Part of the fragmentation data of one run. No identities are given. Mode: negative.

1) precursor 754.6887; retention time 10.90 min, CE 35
708.6819 = 100.0
691.6763 = 44.8
645.4631 = 42.5
664.1418 = 40.6
223.1904 = 39.5
269.0099 = 38.7
477.6756 = 38.5
288.9324 = 37.4
480.2298 = 36.1
298.1059 = 34.8
297.3603 = 33.2
138.8802 = 28.8
106.8657 = 25.5
91.9004 = 22.7
103.9833 = 19.2
98.0881 = 18.1

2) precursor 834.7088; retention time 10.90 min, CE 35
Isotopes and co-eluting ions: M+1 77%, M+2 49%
656.5516 = 100.0
788.6489 = 66.7
628.5215 = 41.1
350.2847 = 18.9
655.5457 = 18.2
816.8926 = 18.0
286.1031 = 17.9
702.9233 = 16.2
806.0858 = 16.0
257.1703 = 13.6
264.0157 = 12.7
112.9848 = 12.5
139.8647 = 10.4
120.0696 = 9.9
115.0790 = 9.1
112.0317 = 9.0

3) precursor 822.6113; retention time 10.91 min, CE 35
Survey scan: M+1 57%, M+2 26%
498.2697 = 100.0
303.6847 = 91.9
107.0115 = 90.9
519.0929 = 85.2
310.7246 = 82.9
306.0504 = 80.3
297.7547 = 74.3
136.1159 = 66.0
114.1540 = 65.3
106.0617 = 46.3

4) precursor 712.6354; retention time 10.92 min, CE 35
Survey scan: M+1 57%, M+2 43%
666.5942 = 100.0
304.9148 = 86.6
174.9567 = 59.1
605.8865 = 18.3
483.6585 = 17.8
349.1114 = 17.7
132.8959 = 17.2
433.4232 = 16.3
100.9616 = 15.3

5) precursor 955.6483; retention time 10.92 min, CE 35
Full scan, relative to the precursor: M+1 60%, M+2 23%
909.6462 = 100.0
777.5446 = 37.3
819.5800 = 14.4
462.4515 = 5.7
353.7966 = 5.2
354.2830 = 4.5
158.0273 = 4.0

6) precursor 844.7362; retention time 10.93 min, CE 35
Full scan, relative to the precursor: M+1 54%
281.2473 = 100.0
279.2314 = 54.8
280.2353 = 16.7
299.2573 = 12.2
409.7102 = 10.6
250.8561 = 9.2
287.0122 = 8.2
99.0807 = 6.3

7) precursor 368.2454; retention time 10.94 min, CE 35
324.0919 = 100.0
224.0762 = 50.2
293.0712 = 37.8
106.9940 = 33.0
199.0444 = 31.1
230.2602 = 30.6
135.1467 = 29.1
82.9273 = 28.9
246.0674 = 28.1
143.0525 = 25.5

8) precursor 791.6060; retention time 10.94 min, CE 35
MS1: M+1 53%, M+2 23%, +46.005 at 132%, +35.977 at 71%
655.5499 = 100.0
745.5993 = 69.4
627.5187 = 32.6
699.5545 = 19.8
745.3982 = 13.6
450.7418 = 10.4
701.5594 = 9.6
647.2933 = 9.4
167.0762 = 7.5
112.9851 = 6.7
101.0927 = 6.1
122.9962 = 6.0
111.8482 = 5.1
108.8862 = 4.4
90.9988 = 4.1

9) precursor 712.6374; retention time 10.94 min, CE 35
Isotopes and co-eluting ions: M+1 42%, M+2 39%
402.8851 = 100.0
287.7780 = 88.4
340.3409 = 88.1
233.2503 = 81.1
423.0105 = 79.9
85.9017 = 78.5
106.9438 = 76.2

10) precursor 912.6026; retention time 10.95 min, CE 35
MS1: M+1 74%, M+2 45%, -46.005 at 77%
866.5972 = 100.0
776.5459 = 20.1
354.0654 = 4.8
106.8770 = 4.7
410.2153 = 4.6
256.2142 = 4.3

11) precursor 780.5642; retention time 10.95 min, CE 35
304.9122 = 100.0
174.9552 = 96.7
460.4760 = 71.7
508.8723 = 70.8
201.9793 = 69.4
300.8046 = 64.7
688.0132 = 63.8
243.1193 = 60.5
601.2699 = 60.0
109.1253 = 49.5
146.1781 = 44.5
99.0383 = 38.4

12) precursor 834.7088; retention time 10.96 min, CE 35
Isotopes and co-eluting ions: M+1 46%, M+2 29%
656.5522 = 100.0
788.6487 = 73.0
628.5216 = 24.5
655.5487 = 18.1
112.9849 = 15.5
298.8534 = 14.2
357.8036 = 13.4
210.1172 = 12.9
575.2699 = 12.8
174.1064 = 11.1
166.8984 = 10.9
140.8276 = 10.7
107.0676 = 8.5
118.9779 = 7.5
89.0776 = 6.8

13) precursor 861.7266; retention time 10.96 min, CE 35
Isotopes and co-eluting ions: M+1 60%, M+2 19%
248.2785 = 100.0
276.8540 = 96.4
407.8556 = 93.0
283.2715 = 88.7
214.2535 = 80.5
124.8657 = 71.7
128.0862 = 71.1
91.0925 = 57.2
118.8477 = 55.0
102.9217 = 48.8

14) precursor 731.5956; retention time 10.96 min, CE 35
461.3079 = 100.0
731.6015 = 66.0
685.4387 = 41.6
553.3418 = 26.8
463.2916 = 23.7
595.3884 = 19.5
462.2877 = 11.8
245.1542 = 6.4

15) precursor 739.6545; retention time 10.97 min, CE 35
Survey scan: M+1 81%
445.9783 = 100.0
399.3037 = 98.9
643.8677 = 94.2
399.3354 = 92.8
370.1882 = 88.7
492.0435 = 88.0
263.1102 = 85.6
552.7595 = 85.2
536.6375 = 82.8
272.3067 = 81.3
210.7910 = 78.4
228.1147 = 77.5
124.1611 = 71.3
84.9350 = 37.2

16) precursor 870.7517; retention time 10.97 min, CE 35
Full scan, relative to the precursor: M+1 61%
279.2314 = 100.0
281.2476 = 81.8
280.2930 = 44.4
304.9868 = 44.0
834.2249 = 43.7
504.7795 = 43.2
240.9705 = 38.5
141.0305 = 38.2
195.0821 = 37.0
163.1588 = 36.3
142.9731 = 30.1
104.0107 = 28.5
106.8758 = 22.7

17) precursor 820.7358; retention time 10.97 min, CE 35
614.5623 = 100.0
787.3318 = 96.2
218.8673 = 91.8
260.2599 = 87.9
123.1393 = 80.4
138.8164 = 69.7
143.1423 = 65.9
107.0176 = 51.3

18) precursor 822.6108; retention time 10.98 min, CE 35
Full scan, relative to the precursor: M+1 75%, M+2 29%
777.5346 = 100.0
761.5021 = 12.5
724.3428 = 12.2
687.4885 = 11.5
607.0272 = 10.7
184.9594 = 8.2
200.7760 = 8.1
138.0519 = 7.8
136.0606 = 7.6
150.8624 = 7.1
115.9191 = 6.8
106.9386 = 6.1
98.9261 = 5.8
96.9754 = 5.2

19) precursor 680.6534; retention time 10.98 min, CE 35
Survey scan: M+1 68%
612.1136 = 100.0
637.2109 = 99.5
580.8632 = 88.0
478.3109 = 87.4
294.8855 = 86.9
100.9461 = 85.7
146.9481 = 85.6
282.2709 = 84.2
107.0438 = 84.1
207.1996 = 82.8
212.8836 = 82.8
126.9703 = 79.0
100.9505 = 77.7
120.9997 = 76.4

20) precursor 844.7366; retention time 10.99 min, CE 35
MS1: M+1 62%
279.2316 = 100.0
242.0705 = 79.5
517.6205 = 77.4
107.0149 = 66.4
506.4703 = 64.2
429.8036 = 61.9
200.0095 = 61.1
174.9555 = 56.9
184.0535 = 52.7
165.9179 = 47.5
120.9252 = 43.7
102.8731 = 33.5
102.1292 = 31.9

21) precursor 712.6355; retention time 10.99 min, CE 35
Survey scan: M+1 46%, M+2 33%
304.9149 = 100.0
174.9562 = 67.9
372.9025 = 38.6
712.6414 = 28.7
304.8972 = 28.4
666.5981 = 28.3
440.8891 = 27.2
457.3036 = 24.2
205.9699 = 23.6

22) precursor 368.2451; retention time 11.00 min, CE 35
324.0919 = 100.0
224.0761 = 49.6
296.0953 = 41.1
298.1657 = 28.5
199.0443 = 26.6
163.2109 = 25.9
156.9974 = 24.8
100.8971 = 24.0
240.9047 = 22.9

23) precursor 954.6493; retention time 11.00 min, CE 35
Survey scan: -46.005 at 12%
909.6459 = 100.0
777.5429 = 39.1
819.5818 = 18.3
849.5781 = 5.4
667.6631 = 4.8
412.7439 = 4.7
567.7667 = 4.2

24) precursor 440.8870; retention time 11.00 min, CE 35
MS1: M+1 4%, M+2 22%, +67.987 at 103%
174.9553 = 100.0
304.9130 = 91.1
146.9606 = 37.6

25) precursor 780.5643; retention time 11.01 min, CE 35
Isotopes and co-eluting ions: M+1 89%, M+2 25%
304.9122 = 100.0
272.8602 = 41.6
174.9551 = 37.6
107.0549 = 36.8
121.9199 = 28.9
107.9756 = 25.6
96.8985 = 21.9
91.0371 = 20.3

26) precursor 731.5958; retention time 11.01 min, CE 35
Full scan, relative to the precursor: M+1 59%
461.3076 = 100.0
731.6014 = 70.0
463.2912 = 16.5
685.4391 = 16.5
595.3874 = 11.5
553.3401 = 9.0
463.2538 = 5.1
462.2861 = 4.2

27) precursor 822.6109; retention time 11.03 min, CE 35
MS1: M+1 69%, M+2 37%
482.9054 = 100.0
374.2859 = 82.8
403.9097 = 81.3
304.2302 = 81.0
163.1909 = 73.4
373.0178 = 72.5
171.1949 = 70.1
155.1453 = 69.0
279.2221 = 67.2
107.0427 = 64.4
115.8925 = 47.0
106.9052 = 45.9

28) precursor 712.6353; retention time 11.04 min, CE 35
304.9149 = 100.0
174.9567 = 76.7
372.9016 = 32.0
619.2053 = 20.1
219.8957 = 18.8
159.1124 = 18.5
553.8985 = 18.2
299.1030 = 16.8
88.8617 = 16.1

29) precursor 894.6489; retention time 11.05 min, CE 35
637.5713 = 100.0
230.1511 = 99.2
496.9671 = 88.0
193.2151 = 85.4
140.0214 = 85.0
148.1459 = 64.0
120.1230 = 61.3
99.0261 = 58.0

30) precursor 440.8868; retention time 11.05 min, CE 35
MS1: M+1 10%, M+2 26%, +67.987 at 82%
174.9552 = 100.0
304.9126 = 84.3
146.9604 = 34.6

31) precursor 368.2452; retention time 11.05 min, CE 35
324.0919 = 100.0
296.0968 = 70.3
224.0765 = 42.7
348.8094 = 26.5
71.0650 = 23.9

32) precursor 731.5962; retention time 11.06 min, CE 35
685.4375 = 100.0
461.3080 = 89.8
731.6006 = 66.1
463.2895 = 48.6
553.3421 = 44.5
595.3873 = 33.1
462.2848 = 22.8
552.3365 = 21.3
632.7438 = 17.8
226.8098 = 16.9
310.9153 = 16.0
317.9909 = 15.4
332.9815 = 15.1

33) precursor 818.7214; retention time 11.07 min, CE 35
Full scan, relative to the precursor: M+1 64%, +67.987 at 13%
253.2157 = 100.0
547.5294 = 51.1
272.1071 = 50.8
198.0459 = 49.7
175.8821 = 47.4
135.0741 = 39.1
97.0871 = 29.9

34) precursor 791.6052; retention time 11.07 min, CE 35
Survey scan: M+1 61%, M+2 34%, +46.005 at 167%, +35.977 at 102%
655.5493 = 100.0
745.6000 = 68.5
627.5153 = 21.3
546.9933 = 13.8
176.9601 = 13.6
579.9752 = 13.2
243.9295 = 12.2
124.8628 = 9.0
128.1257 = 8.4
120.1408 = 8.4
99.8562 = 7.2
94.9548 = 6.9
94.9618 = 6.0

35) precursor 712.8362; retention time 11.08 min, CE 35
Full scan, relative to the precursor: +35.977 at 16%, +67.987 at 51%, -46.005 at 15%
304.9146 = 100.0
174.9565 = 66.9
440.8904 = 42.4
372.9011 = 24.7
140.0519 = 16.0
131.8285 = 14.9
618.2042 = 14.4
409.9428 = 14.0
358.1055 = 13.9
280.0512 = 13.7

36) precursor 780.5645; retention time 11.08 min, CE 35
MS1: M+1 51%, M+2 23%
304.9121 = 100.0
174.9549 = 77.5
440.8886 = 62.1
265.1485 = 47.3
562.1484 = 47.1
566.7442 = 44.6
143.8421 = 41.8
132.9570 = 41.6
122.8466 = 35.1
124.0377 = 32.4
97.8919 = 24.4

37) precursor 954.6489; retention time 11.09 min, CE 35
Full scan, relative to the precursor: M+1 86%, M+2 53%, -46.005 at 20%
909.6460 = 100.0
777.5436 = 35.1
819.5818 = 14.8
891.6365 = 5.3
776.5470 = 4.9
609.2825 = 4.4
687.4888 = 4.3
388.4357 = 4.1

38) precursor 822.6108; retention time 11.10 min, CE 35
777.5347 = 100.0
731.0975 = 12.7
666.2017 = 12.0
553.5556 = 11.8
223.7933 = 11.5
539.7697 = 10.9
556.0443 = 10.3
158.9677 = 9.1
120.0120 = 7.9

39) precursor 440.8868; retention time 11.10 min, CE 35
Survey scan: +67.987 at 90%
174.9553 = 100.0
304.9131 = 83.0
146.9604 = 33.0

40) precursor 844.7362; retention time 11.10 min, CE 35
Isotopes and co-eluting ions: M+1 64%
279.2316 = 100.0
281.2465 = 44.4
627.5193 = 39.1
759.6180 = 36.5
344.9743 = 25.9
784.4348 = 24.4
443.2327 = 23.4
113.0069 = 17.3
122.1484 = 16.7
113.9485 = 13.8
101.9331 = 13.5
113.0231 = 13.0

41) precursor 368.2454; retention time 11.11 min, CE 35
324.0920 = 100.0
296.0969 = 46.9
325.9566 = 29.4
281.1787 = 28.7

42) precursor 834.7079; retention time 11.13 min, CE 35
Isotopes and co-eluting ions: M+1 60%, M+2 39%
656.5520 = 100.0
788.6482 = 50.1
628.5198 = 43.6
655.5513 = 27.6
542.8707 = 16.1
568.2977 = 14.7
590.0620 = 14.6
772.0196 = 14.0
766.6145 = 13.8
250.1309 = 13.7
375.7888 = 13.1
218.1046 = 12.2
221.2166 = 11.2
168.9882 = 10.9
112.8981 = 9.5
122.1592 = 8.5
114.9042 = 8.1
119.0887 = 8.0

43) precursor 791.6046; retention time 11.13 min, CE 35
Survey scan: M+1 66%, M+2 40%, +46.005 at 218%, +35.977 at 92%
655.5504 = 100.0
745.6004 = 83.4
627.5176 = 47.7
745.3999 = 15.2
479.1986 = 10.1
217.9388 = 9.9
401.8034 = 9.2
323.0745 = 9.2
688.7789 = 9.2
385.7835 = 9.1
488.2082 = 9.1
410.7407 = 8.2
153.0864 = 7.4
106.0770 = 6.4
106.9385 = 5.8

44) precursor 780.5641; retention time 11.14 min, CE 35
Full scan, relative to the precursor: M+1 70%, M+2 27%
174.9549 = 100.0
185.0627 = 57.1
343.3781 = 55.0
132.0162 = 44.8
96.0792 = 37.7

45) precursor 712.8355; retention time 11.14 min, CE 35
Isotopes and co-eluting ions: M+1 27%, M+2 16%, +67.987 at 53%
304.9144 = 100.0
174.9565 = 72.9
372.9034 = 33.6
241.0685 = 15.8
665.8167 = 14.6
388.7258 = 13.9
317.0537 = 12.2
120.1268 = 11.9

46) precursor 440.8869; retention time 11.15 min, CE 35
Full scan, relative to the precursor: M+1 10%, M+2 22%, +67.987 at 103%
174.9553 = 100.0
304.9131 = 85.7
146.9604 = 32.1

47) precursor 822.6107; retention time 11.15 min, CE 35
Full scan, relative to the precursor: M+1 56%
573.5900 = 100.0
613.7297 = 95.8
569.7310 = 83.7
530.6566 = 83.6
329.8326 = 83.5
445.9002 = 83.2
716.1860 = 81.4
250.9550 = 69.8
107.0096 = 69.2
128.8806 = 61.6
194.0749 = 61.5

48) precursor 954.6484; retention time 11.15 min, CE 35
909.6465 = 100.0
777.5421 = 25.8
819.5836 = 16.7
776.5485 = 4.8
622.5061 = 4.6
759.5268 = 4.2
299.2498 = 4.1

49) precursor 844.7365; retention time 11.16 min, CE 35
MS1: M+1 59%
279.2313 = 100.0
258.1858 = 90.9
751.6623 = 74.5
404.6951 = 68.5
612.7681 = 65.8
421.0980 = 65.6
552.6826 = 63.2
280.2352 = 61.3
355.1297 = 60.4
238.7724 = 58.6
156.0518 = 55.1
152.8154 = 50.3
136.0595 = 49.4
112.0195 = 40.8
96.8809 = 33.4

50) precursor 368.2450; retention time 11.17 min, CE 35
324.0921 = 100.0
224.0758 = 39.0
128.0191 = 25.8
300.9189 = 23.9
296.0979 = 23.3
241.1458 = 23.2
70.0316 = 22.3
78.0578 = 21.5
63.0839 = 20.6
64.8842 = 19.7

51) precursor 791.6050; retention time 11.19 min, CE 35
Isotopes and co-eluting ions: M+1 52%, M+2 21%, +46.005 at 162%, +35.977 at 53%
655.5498 = 100.0
745.5995 = 76.6
627.5188 = 25.9
699.5585 = 11.5
287.9684 = 8.9
304.3623 = 8.5
107.0386 = 8.3
499.0319 = 8.3
164.1412 = 6.1
113.9754 = 4.5

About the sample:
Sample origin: Homo sapiens
Acquired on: Obitrap ID-X Tribrid
Clinical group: deceased body donor
Decomposition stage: Skeletonised
Method: HILIC, negative ESI, metabolomics
Material: tibial bone
Time: 872 days post-mortem
Dataset: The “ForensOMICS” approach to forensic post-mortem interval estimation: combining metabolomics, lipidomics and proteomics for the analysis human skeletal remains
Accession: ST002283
